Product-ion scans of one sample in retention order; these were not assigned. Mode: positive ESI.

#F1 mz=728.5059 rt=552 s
"m/z","height"
"117.093","1"
"389.258","1"
"447.296","1"
"505.338","1"
"563.382","1"
"725.501","1"
"725.844","1"
"726.173","1"
"726.506","1"
"728.506","100"

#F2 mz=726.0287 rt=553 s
"m/z","height"
"117.091","100"
"157.105","43"
"175.134","80"
"186.124","46"
"389.257","76"
"447.301","94"
"505.341","77"
"563.383","72"
"621.425","48"
"679.463","59"

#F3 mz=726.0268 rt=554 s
"m/z","height"
"117.092","81"
"157.104","45"
"175.135","81"
"331.217","52"
"337.110","57"
"389.256","89"
"447.303","100"
"505.340","86"
"563.385","64"
"621.427","72"

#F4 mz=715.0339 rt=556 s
"m/z","height"
"115.076","100"
"117.093","78"
"175.136","58"
"387.242","59"
"389.255","89"
"445.282","58"
"447.298","90"
"505.340","73"
"563.383","65"
"679.468","56"

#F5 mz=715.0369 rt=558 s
"m/z","height"
"115.077","40"
"117.092","20"
"387.241","19"
"389.255","27"
"445.284","20"
"447.298","26"
"505.341","21"
"563.384","15"
"621.424","20"
"713.480","100"

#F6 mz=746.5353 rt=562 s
"m/z","height"
"117.093","76"
"175.134","65"
"186.126","48"
"389.256","79"
"447.299","100"
"505.341","87"
"563.382","87"
"621.424","67"
"679.467","52"
"737.506","42"

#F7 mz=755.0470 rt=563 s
"m/z","height"
"117.092","77"
"175.135","74"
"186.124","47"
"313.201","33"
"389.252","78"
"447.296","100"
"505.338","76"
"563.391","36"
"621.425","45"
"679.469","60"

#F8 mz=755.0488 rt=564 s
"m/z","height"
"117.093","72"
"157.123","49"
"175.135","62"
"186.127","48"
"389.254","76"
"447.297","85"
"505.341","80"
"563.381","100"
"621.425","66"
"679.468","62"

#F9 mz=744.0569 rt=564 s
"m/z","height"
"117.093","68"
"175.135","54"
"233.176","39"
"389.255","76"
"447.298","100"
"505.341","90"
"563.384","77"
"621.426","65"
"679.467","61"
"737.512","43"

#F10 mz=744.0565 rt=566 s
"m/z","height"
"115.077","56"
"117.093","66"
"175.135","60"
"389.255","100"
"447.297","98"
"505.339","92"
"563.382","68"
"621.427","79"
"679.466","62"
"737.508","44"

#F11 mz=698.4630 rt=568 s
"m/z","height"
"101.062","5"
"337.114","6"
"384.328","7"
"401.350","5"
"675.457","12"
"675.953","6"
"698.457","100"

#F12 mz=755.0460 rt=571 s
"m/z","height"
"115.076","100"
"117.093","61"
"157.105","54"
"157.126","62"
"186.127","74"
"244.172","52"
"337.110","75"
"447.298","77"
"505.343","59"
"563.383","81"

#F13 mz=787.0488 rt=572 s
"m/z","height"
"117.094","1"
"186.127","1"
"331.214","1"
"389.256","2"
"447.300","2"
"505.340","2"
"563.393","2"
"679.475","2"
"785.535","3"
"787.049","100"

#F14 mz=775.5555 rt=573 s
"m/z","height"
"117.092","78"
"175.134","56"
"233.178","44"
"389.256","74"
"447.298","100"
"505.339","93"
"563.382","79"
"621.423","65"
"679.467","65"
"737.508","50"

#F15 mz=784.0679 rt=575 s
"m/z","height"
"117.093","85"
"157.108","66"
"175.136","100"
"186.127","89"
"447.298","97"
"505.335","93"
"563.381","98"
"621.422","74"
"679.468","94"
"737.509","88"

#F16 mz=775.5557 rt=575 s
"m/z","height"
"117.093","78"
"175.135","65"
"233.178","44"
"389.257","91"
"447.297","100"
"505.339","83"
"563.383","86"
"621.423","58"
"679.465","51"
"737.508","46"

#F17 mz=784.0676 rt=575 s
"m/z","height"
"117.092","74"
"175.134","71"
"186.124","72"
"331.217","50"
"389.257","58"
"447.298","83"
"505.341","100"
"563.382","77"
"621.427","66"
"679.467","82"

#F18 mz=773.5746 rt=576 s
"m/z","height"
"117.092","66"
"175.135","54"
"186.126","39"
"389.255","90"
"447.298","100"
"505.341","78"
"563.382","66"
"621.427","72"
"679.467","59"
"737.511","43"

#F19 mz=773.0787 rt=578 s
"m/z","height"
"117.092","80"
"175.135","62"
"233.176","43"
"389.255","81"
"447.298","100"
"505.340","85"
"563.382","90"
"621.423","83"
"679.467","69"
"737.509","57"

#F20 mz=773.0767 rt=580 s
"m/z","height"
"115.077","29"
"117.092","38"
"389.255","41"
"447.298","47"
"505.340","44"
"563.381","38"
"621.426","34"
"679.466","31"
"737.505","25"
"771.525","100"

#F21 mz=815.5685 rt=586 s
"m/z","height"
"117.092","1"
"186.124","1"
"337.109","1"
"389.254","1"
"447.300","2"
"505.339","2"
"563.383","2"
"621.425","2"
"679.466","1"
"815.568","100"

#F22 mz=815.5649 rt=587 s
"m/z","height"
"175.135","1"
"215.148","1"
"389.256","2"
"447.297","2"
"505.342","2"
"563.382","1"
"621.418","2"
"679.465","1"
"795.554","1"
"815.567","100"

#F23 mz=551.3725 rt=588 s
"m/z","height"
"155.080","6"
"174.075","20"
"203.096","14"
"232.117","10"
"233.113","7"
"247.053","7"
"249.070","9"
"296.260","7"
"539.282","6"
"551.375","100"

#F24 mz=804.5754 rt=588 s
"m/z","height"
"115.076","46"
"117.092","72"
"175.135","59"
"389.255","89"
"447.296","100"
"505.340","82"
"563.382","80"
"621.425","73"
"679.469","62"
"737.508","53"

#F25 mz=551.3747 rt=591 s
"m/z","height"
"174.074","14"
"175.071","4"
"203.094","6"
"207.023","3"
"232.114","5"
"234.111","4"
"249.067","7"
"447.290","3"
"551.375","100"

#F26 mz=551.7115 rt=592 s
"m/z","height"
"154.055","5"
"174.073","7"
"175.078","5"
"204.094","6"
"247.049","5"
"249.063","7"
"365.146","5"
"505.338","8"
"550.031","6"
"551.710","100"

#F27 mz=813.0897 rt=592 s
"m/z","height"
"117.094","90"
"157.103","51"
"157.124","49"
"337.109","100"
"389.253","66"
"447.301","80"
"505.343","81"
"621.423","80"
"679.471","58"
"737.517","48"

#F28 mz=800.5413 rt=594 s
"m/z","height"
"115.077","15"
"117.092","19"
"175.134","16"
"389.256","20"
"447.297","23"
"505.341","22"
"563.380","23"
"621.425","17"
"679.465","17"
"800.542","100"

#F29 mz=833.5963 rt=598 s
"m/z","height"
"117.093","82"
"175.134","72"
"186.126","45"
"389.255","80"
"447.296","100"
"505.338","75"
"563.380","73"
"621.428","78"
"679.467","79"
"737.508","52"

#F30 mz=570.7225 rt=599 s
"m/z","height"
"174.072","5"
"203.098","2"
"209.033","3"
"232.109","3"
"233.113","3"
"249.065","4"
"251.059","2"
"261.134","2"
"447.296","2"
"570.723","100"

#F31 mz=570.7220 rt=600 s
"m/z","height"
"155.079","3"
"174.073","6"
"175.072","2"
"204.092","3"
"232.118","2"
"249.063","3"
"307.106","2"
"337.113","3"
"389.247","2"
"570.721","100"

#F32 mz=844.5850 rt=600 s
"m/z","height"
"117.092","1"
"175.133","1"
"186.126","2"
"215.148","1"
"389.252","2"
"505.340","1"
"563.386","2"
"621.422","2"
"737.507","1"
"844.588","100"

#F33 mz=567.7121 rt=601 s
"m/z","height"
"155.081","56"
"174.074","100"
"175.073","31"
"203.092","53"
"204.092","33"
"232.116","48"
"247.052","36"
"249.066","49"
"282.282","66"
"310.319","53"

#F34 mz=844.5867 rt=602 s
"m/z","height"
"117.093","1"
"186.127","1"
"389.256","1"
"447.297","1"
"505.342","2"
"563.384","2"
"621.425","2"
"679.465","1"
"737.515","1"
"844.586","100"

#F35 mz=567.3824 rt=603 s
"m/z","height"
"155.079","66"
"174.072","79"
"203.093","100"
"232.113","57"
"233.116","46"
"261.139","49"
"282.278","61"
"307.107","50"
"310.315","60"
"389.255","91"

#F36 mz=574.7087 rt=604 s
"m/z","height"
"183.077","6"
"309.101","6"
"337.107","8"
"481.232","8"
"563.387","7"
"570.717","7"
"571.059","27"
"571.389","100"
"571.724","59"
"572.045","18"

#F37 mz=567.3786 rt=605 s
"m/z","height"
"155.077","25"
"174.072","41"
"203.093","63"
"204.090","44"
"232.116","58"
"282.282","100"
"299.312","43"
"310.315","79"
"389.262","47"
"467.824","33"

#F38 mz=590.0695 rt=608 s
"m/z","height"
"174.073","4"
"175.076","3"
"211.029","3"
"261.137","3"
"447.291","3"
"505.343","3"
"590.069","100"

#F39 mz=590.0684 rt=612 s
"m/z","height"
"155.082","2"
"174.073","3"
"175.072","3"
"191.027","1"
"204.092","2"
"389.257","2"
"423.190","1"
"505.332","2"
"539.276","1"
"590.069","100"

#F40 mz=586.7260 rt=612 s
"m/z","height"
"174.072","67"
"203.096","87"
"232.116","67"
"261.135","53"
"313.200","60"
"409.271","61"
"438.791","57"
"447.294","57"
"505.337","55"
"558.020","100"

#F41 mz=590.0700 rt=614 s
"m/z","height"
"174.072","3"
"203.096","2"
"204.092","2"
"232.117","3"
"233.114","2"
"249.067","3"
"261.141","2"
"447.294","2"
"505.348","1"
"590.069","100"

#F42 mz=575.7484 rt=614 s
"m/z","height"
"87.046","51"
"108.086","92"
"117.092","100"
"137.107","59"
"157.123","60"
"175.133","75"
"389.255","93"
"447.296","88"
"505.336","75"
"563.380","65"

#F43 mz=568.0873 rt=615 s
"m/z","height"
"79.067","16"
"87.046","41"
"99.082","42"
"108.086","19"
"115.077","28"
"117.092","100"
"157.124","18"
"175.136","49"
"233.176","19"
"282.276","9"

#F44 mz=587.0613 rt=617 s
"m/z","height"
"155.081","58"
"174.069","33"
"175.070","33"
"203.093","100"
"232.113","42"
"233.116","41"
"290.158","32"
"447.298","41"
"505.344","31"
"558.020","94"

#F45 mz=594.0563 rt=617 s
"m/z","height"
"174.073","4"
"233.906","3"
"247.048","5"
"389.257","6"
"590.074","4"
"590.402","34"
"590.738","100"
"591.073","55"
"591.408","18"
"591.741","5"

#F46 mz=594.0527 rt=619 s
"m/z","height"
"108.087","15"
"137.107","8"
"166.126","8"
"175.137","7"
"505.343","10"
"563.377","12"
"590.406","37"
"590.736","100"
"591.069","73"
"591.408","16"

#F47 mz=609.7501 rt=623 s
"m/z","height"
"117.093","2"
"174.076","2"
"203.096","1"
"249.066","2"
"389.254","1"
"438.285","2"
"447.295","3"
"505.341","2"
"563.378","2"
"609.751","100"

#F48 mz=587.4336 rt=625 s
"m/z","height"
"59.053","14"
"87.046","32"
"99.082","37"
"108.087","24"
"115.077","29"
"117.093","100"
"157.124","32"
"175.133","59"
"233.178","22"
"558.019","30"

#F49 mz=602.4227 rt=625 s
"m/z","height"
"313.202","52"
"380.247","68"
"389.254","77"
"409.271","86"
"438.291","90"
"438.791","43"
"447.297","100"
"467.312","71"
"496.336","54"
"505.340","45"

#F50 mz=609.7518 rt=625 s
"m/z","height"
"174.073","2"
"175.072","2"
"203.094","2"
"232.116","1"
"389.255","1"
"409.773","1"
"438.289","1"
"505.342","2"
"563.373","1"
"609.750","100"

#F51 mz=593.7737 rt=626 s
"m/z","height"
"87.046","35"
"108.087","100"
"115.076","38"
"117.092","79"
"137.108","49"
"157.124","59"
"175.133","66"
"389.254","54"
"447.298","65"
"505.340","49"

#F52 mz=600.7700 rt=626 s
"m/z","height"
"117.092","43"
"380.248","61"
"389.254","60"
"409.271","100"
"438.291","89"
"438.796","36"
"447.296","84"
"467.311","68"
"496.334","48"
"505.340","52"

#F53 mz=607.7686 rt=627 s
"m/z","height"
"155.080","68"
"174.072","96"
"175.071","86"
"203.094","91"
"232.113","100"
"261.135","91"
"380.244","50"
"409.272","59"
"447.298","59"
"563.381","71"

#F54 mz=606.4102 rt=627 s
"m/z","height"
"117.091","68"
"174.073","96"
"203.093","89"
"204.091","63"
"261.139","92"
"389.255","97"
"409.271","71"
"438.286","73"
"447.296","100"
"505.344","64"

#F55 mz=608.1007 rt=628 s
"m/z","height"
"117.092","47"
"155.079","48"
"174.075","100"
"175.072","58"
"203.094","83"
"232.117","99"
"249.063","43"
"261.135","59"
"447.296","44"
"505.341","47"

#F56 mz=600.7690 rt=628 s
"m/z","height"
"117.092","48"
"351.227","54"
"380.248","66"
"389.252","81"
"409.273","83"
"438.292","82"
"447.297","100"
"467.313","82"
"496.333","69"
"505.339","67"

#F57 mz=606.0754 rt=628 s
"m/z","height"
"174.073","100"
"232.115","49"
"380.247","48"
"389.257","48"
"409.273","59"
"409.771","63"
"447.295","91"
"467.311","57"
"496.332","47"
"563.378","45"

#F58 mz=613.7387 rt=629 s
"m/z","height"
"249.066","8"
"447.296","6"
"481.237","5"
"563.381","7"
"609.750","11"
"610.083","48"
"610.420","100"
"610.753","43"
"611.089","20"
"611.405","6"

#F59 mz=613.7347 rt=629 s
"m/z","height"
"209.030","6"
"247.051","5"
"249.070","5"
"307.106","5"
"389.257","5"
"609.744","8"
"610.086","60"
"610.419","100"
"610.749","32"
"611.083","5"

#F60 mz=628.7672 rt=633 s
"m/z","height"
"174.072","5"
"232.110","3"
"233.110","3"
"286.893","3"
"447.297","4"
"505.338","3"
"626.051","3"
"628.763","100"

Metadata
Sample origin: Homo sapiens
Mass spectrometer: maXis
Preparation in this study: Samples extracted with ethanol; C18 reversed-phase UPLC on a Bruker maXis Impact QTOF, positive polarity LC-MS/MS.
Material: skin swab
Clinical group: healthy late preterm infant
Method: C18 RP-UPLC maXis Impact positive mode
